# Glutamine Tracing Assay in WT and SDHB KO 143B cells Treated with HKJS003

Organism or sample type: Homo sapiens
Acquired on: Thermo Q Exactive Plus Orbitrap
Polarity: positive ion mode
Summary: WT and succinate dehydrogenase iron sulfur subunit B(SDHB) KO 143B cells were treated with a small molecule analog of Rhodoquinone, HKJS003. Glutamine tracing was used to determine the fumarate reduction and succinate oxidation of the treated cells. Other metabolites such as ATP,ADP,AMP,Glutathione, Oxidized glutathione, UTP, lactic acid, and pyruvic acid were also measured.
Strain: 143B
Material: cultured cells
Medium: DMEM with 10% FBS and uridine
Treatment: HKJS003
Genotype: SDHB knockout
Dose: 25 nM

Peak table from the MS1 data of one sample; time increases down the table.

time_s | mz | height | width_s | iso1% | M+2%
958 | 137.082 | 1.9e4 | 16 | - | -
959 | 198.113 | 3.3e4 | 19 | - | -
959 | 610.185 | 3.0e4 | 26 | - | -
960 | 130.155 | 4.0e4 | 16 | - | -
960 | 151.112 | 2.1e4 | 17 | - | -
962 | 394.353 | 3.4e4 | 89 | - | -
962 | 438.379 | 3.0e4 | 16 | - | -
963 | 285.200 | 3.4e4 | 23 | - | -
963 | 171.157 | 3.2e4 | 22 | - | -
963 | 289.274 | 2.7e4 | 36 | - | -
963 | 172.112 | 2.7e4 | 29 | - | -
963 | 225.149 | 2.6e4 | 20 | - | -
963 | 122.060 | 2.2e4 | 13 | - | -
963 | 178.159 | 2.1e4 | 22 | - | -
965 | 118.083 | 4.1e4 | 16 | - | -
965 | 198.149 | 2.8e4 | 28 | - | -
965 | 400.245 | 2.8e4 | 15 | - | -
966 | 83.050 | 2.4e4 | 25 | - | -
968 | 127.123 | 3.0e4 | 12 | - | -
968 | 213.112 | 2.9e4 | 22 | - | -
968 | 311.295 | 2.7e4 | 23 | - | -
968 | 246.170 | 2.5e4 | 15 | - | -
968 | 197.117 | 2.2e4 | 9 | - | -
969 | 145.142 | 2.5e4 | 12 | - | -
971 | 167.082 | 2.6e4 | 13 | - | -
971 | 150.128 | 2.2e4 | 13 | - | -
972 | 96.056 | 2.5e4 | 20 | - | -
974 | 330.073 | 2.7e4 | 9 | - | -
975 | 214.180 | 3.5e4 | 44 | - | -
975 | 375.014 | 2.9e4 | 54 | - | -
975 | 141.066 | 2.2e4 | 9 | - | -
976 | 301.992 | 3.1e4 | 32 | - | -
976 | 169.097 | 2.1e4 | 12 | - | -
978 | 103.006 | 3.0e4 | 10 | - | -
978 | 132.066 | 2.2e4 | 12 | - | -
981 | 169.123 | 2.8e4 | 15 | - | -
981 | 167.093 | 2.6e4 | 16 | - | -
